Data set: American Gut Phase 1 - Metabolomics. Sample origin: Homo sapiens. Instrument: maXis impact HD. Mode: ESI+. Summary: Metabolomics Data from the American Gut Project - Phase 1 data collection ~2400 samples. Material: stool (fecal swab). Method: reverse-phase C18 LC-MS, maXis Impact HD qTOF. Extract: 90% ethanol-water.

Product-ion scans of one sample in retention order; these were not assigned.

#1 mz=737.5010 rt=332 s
{"msms": [[737.5032,100],[735.4384,2],[735.3551,3],[734.4821,3],[734.3572,3],[699.3024,2],[681.3337,2],[679.2881,2],[638.3691,2],[409.2216,2],[389.2550,2],[387.1370,2],[297.1838,5],[258.0974,2],[197.1344,2],[133.0835,2],[117.0893,2],[98.9833,2]]}

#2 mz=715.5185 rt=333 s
{"msms": [[715.5226,64],[713.3668,16],[708.1349,12],[697.3913,15],[686.0607,12],[460.2727,12],[371.1619,72],[349.1775,14],[291.2123,44],[283.1324,13],[233.1740,39],[226.1718,17],[189.1316,12],[176.1355,13],[175.1320,100],[147.1131,14],[117.0880,59],[99.0780,20]]}

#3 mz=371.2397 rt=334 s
{"msms": [[371.2389,100],[369.1922,2],[369.1599,3],[367.2026,2],[285.1336,3],[285.1039,2],[253.0857,2],[233.1198,2],[199.0943,3],[183.0659,2],[177.0511,4],[175.0759,2],[151.0409,4],[145.0604,2],[119.0495,2],[109.0700,3],[105.0734,2],[85.0209,3]]}

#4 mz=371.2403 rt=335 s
{"msms": [[371.2380,100],[369.1353,4],[355.1635,3],[329.1898,3],[328.1981,3],[285.1102,7],[275.1978,3],[251.0774,2],[219.0603,2],[199.1727,4],[177.0535,16],[175.0724,2],[167.1019,3],[155.1031,3],[145.0264,3],[118.0362,3],[94.0696,3],[84.0580,3]]}

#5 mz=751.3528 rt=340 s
{"msms": [[751.3557,100],[749.4003,14],[749.3699,16],[694.3383,15],[693.3375,13],[691.3248,22],[684.4494,12],[650.4590,12],[550.8369,11],[511.2641,22],[419.1807,16],[407.2707,12],[393.2442,24],[367.1449,13],[350.1873,12],[271.2257,12],[221.1377,15],[173.1295,12]]}

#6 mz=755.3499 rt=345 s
{"msms": [[755.3456,89],[753.3677,100],[752.4017,11],[752.3556,15],[696.3298,13],[695.3300,29],[694.3488,11],[693.3461,21],[636.3214,11],[635.2974,17],[573.3038,12],[515.2623,18],[455.2551,10],[395.2165,12],[313.2157,11],[253.1936,12],[133.0831,10],[89.0586,10]]}

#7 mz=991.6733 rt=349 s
{"msms": [[991.6747,60],[599.4391,1],[510.3590,1],[498.3457,3],[497.3424,20],[496.3398,100],[479.3286,2],[478.3338,6],[313.2711,3],[258.1097,3],[185.0759,3],[184.0724,59],[104.1065,6]]}

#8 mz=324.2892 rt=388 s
{"msms": [[324.2914,100],[322.2384,9],[307.2650,31],[306.2803,7],[283.2630,9],[283.1997,9],[260.2069,10],[245.2229,10],[193.1625,9],[141.0947,7],[135.1188,7],[123.1141,9],[111.1184,8],[109.0908,7],[101.0592,7],[95.0863,24],[88.0372,7],[81.0675,30]]}

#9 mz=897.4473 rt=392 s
{"msms": [[897.4490,100],[895.4694,26],[894.4695,6],[893.4592,7],[838.4342,10],[837.4309,24],[777.4023,11],[718.3887,5],[717.3868,9],[658.3625,3],[657.3682,8],[655.3871,4],[598.3346,5],[597.3414,8],[595.3651,4],[537.3226,9],[466.3271,4],[169.0991,4]]}

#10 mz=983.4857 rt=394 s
{"msms": [[983.4833,100],[981.5044,45],[979.4847,9],[924.4590,9],[923.4689,18],[922.4961,5],[921.4940,5],[864.4504,6],[863.4341,8],[804.4198,5],[803.4204,6],[743.4043,7],[741.4104,7],[683.3880,7],[623.3505,5],[510.3917,5],[503.3168,8],[159.1204,5]]}

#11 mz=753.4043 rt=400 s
{"msms": [[753.4056,100],[751.5259,16],[751.4173,40],[749.4062,5],[694.3826,10],[693.3853,31],[691.4048,10],[634.3668,5],[633.3636,18],[631.3749,10],[574.3560,5],[573.3273,10],[571.3558,4],[513.3145,19],[511.3383,8],[453.2972,18],[133.0861,8],[89.0603,5]]}

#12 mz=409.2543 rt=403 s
{"msms": [[409.2558,100],[407.2787,11],[382.3340,3],[350.7181,3],[350.2374,9],[349.2345,22],[347.2556,6],[290.2131,3],[289.2187,6],[271.1378,3],[266.0344,3],[244.1114,3],[207.2094,3],[203.1635,3],[155.0104,4],[133.0993,4],[86.0950,2],[85.0989,3]]}

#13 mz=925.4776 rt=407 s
{"msms": [[925.4784,100],[923.4982,32],[922.4817,7],[922.0047,5],[921.5323,6],[921.4841,9],[866.4547,7],[865.4465,12],[863.4796,5],[806.4460,5],[805.4368,8],[746.4141,4],[745.4100,7],[685.3872,5],[625.3699,9],[565.3494,8],[505.3224,4],[133.0860,4]]}

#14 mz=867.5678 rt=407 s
{"msms": [[867.5663,100],[865.4932,6],[864.6136,3],[864.5381,4],[863.6210,9],[859.7585,3],[810.4443,3],[808.4613,3],[766.4352,3],[690.4000,4],[629.3698,5],[482.4234,3],[421.2539,3],[291.2252,4],[256.2341,11],[255.2331,8],[133.0844,9],[89.0575,5]]}

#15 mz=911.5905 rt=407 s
{"msms": [[911.5946,100],[909.4615,52],[908.5218,5],[907.6320,5],[893.5616,5],[855.4764,6],[849.4211,8],[789.4478,9],[609.3413,6],[549.3011,5],[495.3352,7],[489.3021,7],[256.2365,6],[255.2277,10],[229.1952,6],[185.1288,7],[177.1094,6],[119.0865,5]]}

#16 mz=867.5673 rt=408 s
{"msms": [[867.5671,100],[866.0285,2],[865.5430,4],[865.4773,5],[864.6204,7],[864.5118,3],[863.6138,4],[863.4805,4],[807.4584,2],[749.1887,2],[635.3809,2],[496.3022,2],[473.2291,2],[285.2733,2],[256.2323,5],[255.2285,9],[228.9833,2],[133.0852,5]]}

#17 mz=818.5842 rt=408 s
{"msms": [[818.5892,62],[815.5056,10],[815.4633,9],[758.4401,10],[757.4424,24],[697.4091,11],[637.3978,9],[577.3716,8],[517.3512,10],[397.3053,10],[337.2838,10],[256.2345,30],[255.2306,100],[221.1365,8],[185.1337,9],[177.1118,10],[133.0844,10],[89.0585,8]]}

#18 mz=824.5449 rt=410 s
{"msms": [[824.5470,100],[822.4869,7],[821.5166,10],[820.5527,7],[820.5065,6],[765.4426,5],[763.4175,12],[705.4211,5],[583.3208,5],[523.3058,6],[263.2149,5],[247.2006,6],[244.1247,5],[243.1717,5],[233.1876,6],[131.0757,6],[117.0662,7],[85.0979,8]]}

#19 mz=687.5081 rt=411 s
{"msms": [[687.5078,14],[685.3515,3],[684.5026,2],[670.4855,6],[669.4893,4],[631.3801,1],[492.1523,2],[463.2518,2],[265.1582,1],[257.2371,4],[256.2331,21],[255.2311,100],[255.1837,2],[177.1091,4],[133.0871,7],[117.0732,2],[89.0577,3],[81.0686,2]]}

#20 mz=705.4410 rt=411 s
{"msms": [[705.4421,100],[703.5591,4],[703.5132,5],[703.4183,8],[702.4534,6],[701.4380,7],[648.4449,4],[647.4531,6],[567.5576,4],[566.5438,4],[343.2612,4],[283.2411,7],[256.2365,7],[247.2035,6],[184.0719,7],[133.0860,4],[131.0813,4],[121.0999,4]]}

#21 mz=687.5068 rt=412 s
{"msms": [[687.5098,13],[684.4664,1],[670.4871,4],[669.4809,9],[549.5057,1],[403.3293,2],[387.3106,2],[385.3117,1],[300.2661,2],[280.0874,1],[257.2361,3],[256.2321,18],[255.2311,100],[247.1503,1],[239.7792,1],[175.0944,1],[133.0850,9],[89.0597,5]]}

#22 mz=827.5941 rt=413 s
{"msms": [[825.5201,5],[825.4524,12],[824.3970,4],[823.4131,4],[769.4244,6],[416.3056,5],[415.3049,44],[414.2979,100],[339.2667,30],[321.2549,11],[227.1831,5],[215.1787,4],[211.1503,4],[173.1291,4],[159.1135,4],[157.0992,5],[133.0861,4],[76.0396,7]]}

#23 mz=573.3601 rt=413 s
{"msms": [[573.3624,100],[571.3602,3],[570.4543,3],[570.3458,3],[562.8684,3],[515.3567,6],[499.3219,6],[391.2840,4],[363.1614,9],[331.2635,4],[260.2492,2],[259.2422,3],[245.1139,2],[237.1771,3],[203.1855,2],[177.1229,3],[133.0827,3],[95.0855,3]]}

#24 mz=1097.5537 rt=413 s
{"msms": [[1097.5565,100],[1095.5699,40],[1094.5765,12],[1093.5583,15],[1038.5463,12],[1037.5392,26],[977.5226,14],[976.5275,7],[975.5408,11],[917.4887,7],[915.5120,6],[858.4763,6],[857.4662,7],[797.4337,8],[737.4238,9],[617.3794,8],[295.2399,6],[159.1205,6]]}

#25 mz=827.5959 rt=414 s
{"msms": [[825.4644,8],[825.4128,8],[824.5366,6],[824.4479,5],[416.3068,4],[415.3029,35],[414.3013,100],[339.2645,22],[321.2549,11],[215.1823,4],[213.1590,4],[211.1474,4],[199.1471,4],[161.1315,5],[159.1178,6],[157.0961,4],[95.0836,4],[76.0400,5]]}

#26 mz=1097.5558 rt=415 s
{"msms": [[1097.5521,100],[1095.5674,26],[1094.5764,5],[1093.5828,6],[1093.5593,6],[1038.5273,7],[1037.5222,11],[1035.5542,4],[978.5016,5],[977.5117,11],[918.4863,4],[917.4945,9],[858.4609,5],[857.4745,6],[798.4567,4],[797.4540,7],[737.4279,5],[159.1127,4]]}

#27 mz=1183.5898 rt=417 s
{"msms": [[1183.5890,100],[1181.6034,31],[1180.6755,4],[1180.6069,6],[1179.5977,10],[1125.5897,5],[1124.5769,7],[1123.5756,16],[1063.5587,12],[1061.5720,4],[1004.5284,8],[1003.5304,5],[943.5149,9],[883.4764,4],[824.4629,4],[823.4769,4],[195.1188,4],[129.0692,6]]}

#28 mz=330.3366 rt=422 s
{"msms": [[330.3337,100],[313.3249,5],[313.2972,9],[312.3279,4],[276.0757,6],[268.2979,5],[240.2624,5],[239.2419,5],[237.2142,13],[218.8684,5],[145.0988,6],[131.0830,4],[91.0497,7]]}

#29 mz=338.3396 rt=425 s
{"msms": [[338.3421,100],[336.3108,10],[321.3205,16],[304.3128,9],[265.2466,9],[251.2366,9],[226.2200,14],[186.1231,8],[160.0688,9],[129.1140,10],[125.1005,11],[123.8847,8],[122.0980,9],[115.0931,9],[111.0761,8],[100.0742,11],[81.0681,8],[76.0675,9]]}

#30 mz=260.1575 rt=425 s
{"msms": [[233.0668,30],[209.9277,30],[203.2029,26],[200.9239,25],[188.0701,22],[176.0724,21],[175.0633,100],[173.0912,23],[162.0590,39],[147.0661,31],[146.0523,24],[133.1018,26],[130.0658,24]]}

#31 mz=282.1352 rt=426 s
{"msms": [[282.1350,52],[264.1232,26],[252.1265,100],[247.2360,8],[244.1360,16],[242.1277,28],[241.1258,18],[241.0818,9],[231.1192,9],[224.1288,8],[222.1170,37],[214.0999,18],[207.0904,10],[205.9965,8],[201.0944,8],[173.0645,8],[160.0778,7],[145.0728,8]]}

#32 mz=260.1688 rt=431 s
{"msms": [[191.8809,16],[189.0735,22],[188.0720,35],[183.1746,13],[177.0761,14],[177.0537,19],[176.0651,17],[175.0628,100],[157.0959,17],[146.0617,22],[131.0820,20]]}

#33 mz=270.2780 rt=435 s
{"msms": [[270.2786,100],[254.0525,4],[252.2674,5],[228.2354,12],[210.1962,6],[184.0705,5],[133.0954,6],[109.0996,6],[102.0898,8],[85.0615,6]]}

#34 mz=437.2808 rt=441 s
{"msms": [[437.2850,100],[435.3732,10],[435.3079,19],[435.2724,3],[419.3531,3],[378.2564,4],[377.2675,15],[375.2859,7],[317.2788,3],[267.2701,4],[256.1902,4],[187.1449,3],[180.1837,3],[133.0825,5],[109.1004,4],[100.9908,5],[98.9829,25],[95.0826,6]]}

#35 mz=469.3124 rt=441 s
{"msms": [[469.3135,100],[467.4159,7],[467.2970,10],[466.7776,7],[466.3658,10],[449.3012,7],[351.2222,8],[335.2249,8],[307.2662,8],[307.2428,8],[283.2567,12],[240.1556,11],[194.1528,8],[190.0894,7],[183.2125,7],[159.1189,8],[122.0850,11],[95.0840,7]]}

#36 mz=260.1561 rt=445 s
{"msms": [[258.0752,16],[246.0543,17],[204.1043,19],[200.1080,18],[189.0797,19],[188.0687,40],[176.0666,25],[175.0620,100],[174.0469,15],[147.0676,56],[133.0524,14],[130.0635,17]]}

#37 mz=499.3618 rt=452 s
{"msms": [[499.3614,100],[497.3383,3],[496.8182,2],[496.3207,2],[441.8208,2],[441.3185,2],[425.3277,2],[381.3040,5],[321.2805,3],[295.9296,3],[246.1838,2],[243.1223,2],[227.1110,2],[201.1676,2],[149.1366,2],[146.0928,4],[146.0325,3],[132.1046,3]]}

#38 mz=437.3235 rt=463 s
{"msms": [[437.3246,100],[435.3816,2],[435.3142,5],[420.3464,2],[407.3330,2],[379.3262,2],[373.9513,2],[317.3274,3],[267.1660,3],[249.1644,2],[247.1645,2],[181.1609,2],[149.1231,2],[143.0790,2],[116.9949,4],[109.0989,2],[98.9836,39],[80.9489,2]]}

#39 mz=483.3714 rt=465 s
{"msms": [[483.3660,23],[481.4431,2],[481.3502,100],[481.2674,7],[480.7694,2],[480.3962,2],[480.3456,4],[372.2278,2],[363.3422,3],[337.2556,2],[337.1548,2],[335.1299,3],[301.9498,3],[193.1936,3],[171.1020,2],[160.1218,2],[144.9585,2],[97.1016,6]]}

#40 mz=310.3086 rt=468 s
{"msms": [[310.3119,100],[276.2733,7],[268.2654,11],[213.1633,7],[191.1825,8],[177.1608,13],[156.1783,7],[143.1424,10],[139.1451,12],[135.1141,11],[121.0989,13],[111.1152,8],[97.1016,6],[96.0890,8],[95.0866,7],[93.0707,6],[89.0616,9],[83.0848,8]]}

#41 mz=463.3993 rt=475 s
{"msms": [[463.4009,100],[461.3286,18],[443.4308,17],[427.3552,16],[406.2986,25],[405.2944,55],[384.3142,26],[345.2678,19],[311.2959,33],[193.1912,14],[184.1684,14],[181.0692,13],[179.0296,18],[177.1110,20],[133.0846,33],[99.1196,16],[89.0576,63],[87.0419,14]]}

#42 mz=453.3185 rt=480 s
{"msms": [[453.3217,100],[451.2790,5],[435.3463,4],[395.3640,5],[318.1908,5],[311.3138,6],[298.2527,6],[273.1677,4],[249.2551,4],[179.9524,5],[179.0404,6],[151.0795,4],[146.0984,4],[140.1043,4],[121.1000,4],[118.0837,4],[117.0843,5],[111.1113,5]]}

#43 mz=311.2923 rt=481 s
{"msms": [[311.2951,100],[268.2692,5],[218.9095,5],[212.0850,4],[123.1162,4],[93.0662,6],[85.1001,4],[81.0629,5]]}

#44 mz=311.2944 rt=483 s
{"msms": [[311.2947,100],[270.2697,5],[268.3069,5],[258.0803,5],[256.2549,3],[240.1958,4],[233.1998,4],[226.8962,4],[186.1729,5],[172.0849,3],[131.0850,5],[111.0279,3],[97.0621,4],[86.0920,7],[85.0641,4]]}

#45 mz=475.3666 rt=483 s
{"msms": [[473.3257,7],[471.3172,3],[457.3847,3],[313.3018,4],[312.2966,28],[311.2921,100],[292.3121,4],[283.2661,13],[279.0570,4],[215.1399,4],[209.1005,7],[187.9192,5],[183.0417,4],[177.1083,5],[118.0470,4],[117.0880,3],[103.0747,4],[98.9821,8]]}

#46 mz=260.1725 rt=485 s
{"msms": [[207.0767,10],[189.0768,9],[188.0761,21],[177.0720,7],[176.0638,23],[176.0160,10],[175.0611,100],[174.0508,9],[172.0771,11],[146.0626,35],[133.0494,8],[129.0511,15],[106.0658,8]]}

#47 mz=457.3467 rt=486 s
{"msms": [[457.3471,100],[455.3458,7],[419.3912,7],[414.2959,5],[411.3689,5],[381.3416,6],[355.3423,6],[339.1304,6],[312.2979,23],[311.2910,41],[299.2667,8],[298.2545,28],[277.2926,8],[240.2717,11],[222.2167,6],[221.1378,6],[171.1090,6],[170.0827,6]]}

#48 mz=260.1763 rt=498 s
{"msms": [[189.0686,15],[188.0739,24],[176.0651,22],[175.0611,100],[147.0697,19],[146.0600,11],[98.9526,19]]}

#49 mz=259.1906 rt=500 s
{"msms": [[256.2688,7],[250.8747,5],[234.9741,8],[216.1060,5],[189.0782,5],[188.0686,21],[177.0772,5],[175.0606,100],[174.0519,6],[147.0674,6],[146.0574,10],[133.0524,6],[130.0611,9],[112.0350,5]]}

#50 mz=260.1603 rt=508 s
{"msms": [[260.1632,100],[202.0861,1],[188.0700,6],[176.0643,2],[175.0614,12],[165.8531,2],[160.0806,1],[148.0699,1],[147.0677,3],[146.0613,2],[136.0717,1],[134.0554,1],[131.0864,1]]}

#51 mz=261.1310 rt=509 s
{"msms": [[201.1297,8],[189.0723,8],[188.0663,31],[176.0669,15],[175.1228,5],[175.0605,100],[174.0580,6],[151.0611,6],[147.0663,29]]}

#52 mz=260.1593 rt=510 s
{"msms": [[222.2227,6],[218.1465,7],[217.0225,8],[189.0727,10],[188.0682,17],[176.0640,15],[175.0614,100],[147.0661,6],[130.0688,8]]}

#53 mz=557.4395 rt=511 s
{"msms": [[557.4401,100],[555.3862,74],[554.5172,2],[554.4211,1],[465.3408,2],[435.3859,1],[395.7266,2],[282.2828,1],[233.1732,3],[175.1293,6],[174.1416,1],[173.1484,2],[135.1190,1],[117.0894,16],[115.1109,5],[101.0932,2],[86.0598,1],[77.0585,1]]}

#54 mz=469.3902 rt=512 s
{"msms": [[469.3847,100],[467.5351,1],[467.3347,24],[451.4310,2],[450.4302,5],[450.3929,2],[433.4162,1],[278.8744,1],[271.2407,2],[270.2418,15],[268.2560,1],[264.2663,2],[251.2579,2],[250.2537,12],[238.2528,1],[226.2190,1],[200.2078,1],[118.9935,1]]}

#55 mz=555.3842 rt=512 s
{"msms": [[555.3851,100],[552.4857,4],[537.4711,2],[536.4678,2],[536.4359,3],[535.4565,4],[534.5350,1],[480.0958,1],[436.3284,1],[429.3660,2],[271.2353,2],[241.3020,2],[233.1671,3],[133.0843,2],[130.0857,2],[117.0879,2],[117.0517,2],[86.0567,2]]}

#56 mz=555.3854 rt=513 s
{"msms": [[555.3877,100],[553.5240,2],[553.4196,4],[553.3350,4],[552.4924,4],[552.4141,2],[536.5419,3],[534.4915,3],[504.0771,2],[432.3196,2],[351.2986,2],[311.2946,2],[227.1933,3],[189.1602,2],[177.1103,2],[147.1151,2],[135.1154,3],[99.1111,2]]}

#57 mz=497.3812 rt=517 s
{"msms": [[497.3825,100],[495.2527,5],[400.3075,4],[385.4146,5],[358.3540,4],[319.3417,4],[312.2997,4],[284.2648,7],[283.2566,5],[254.1305,5],[250.2566,4],[237.2358,4],[217.1280,4],[137.1292,4],[110.1061,4],[109.0990,7],[98.9835,15],[87.0474,6]]}

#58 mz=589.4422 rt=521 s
{"msms": [[575.4461,12],[383.3217,13],[310.3118,15],[233.1751,47],[228.1996,13],[227.1987,88],[200.1681,18],[199.1705,100],[184.0726,54],[175.1332,46],[174.1614,13],[173.1495,56],[125.0017,14],[117.0892,59],[116.1147,22],[115.1110,70],[115.0761,17],[104.1042,43]]}

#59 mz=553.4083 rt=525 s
{"msms": [[553.4085,100],[551.5170,1],[551.3574,1],[550.4262,1],[535.4391,1],[409.3188,1],[373.0918,1],[339.3274,1],[337.9383,1],[312.2996,1],[311.2940,2],[295.0659,1],[283.2632,1],[274.1553,1],[227.1991,1],[165.1257,1],[158.1198,1],[118.0851,1]]}

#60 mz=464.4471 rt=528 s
{"msms": [[464.4473,64],[447.4427,3],[446.4344,6],[434.4387,3],[421.3568,1],[317.6605,2],[298.0677,1],[283.2802,2],[282.2796,11],[265.2711,16],[264.2682,100],[252.2687,8],[242.2107,1],[236.2426,2],[200.2009,3],[149.8186,2],[121.0985,2],[81.0694,2]]}
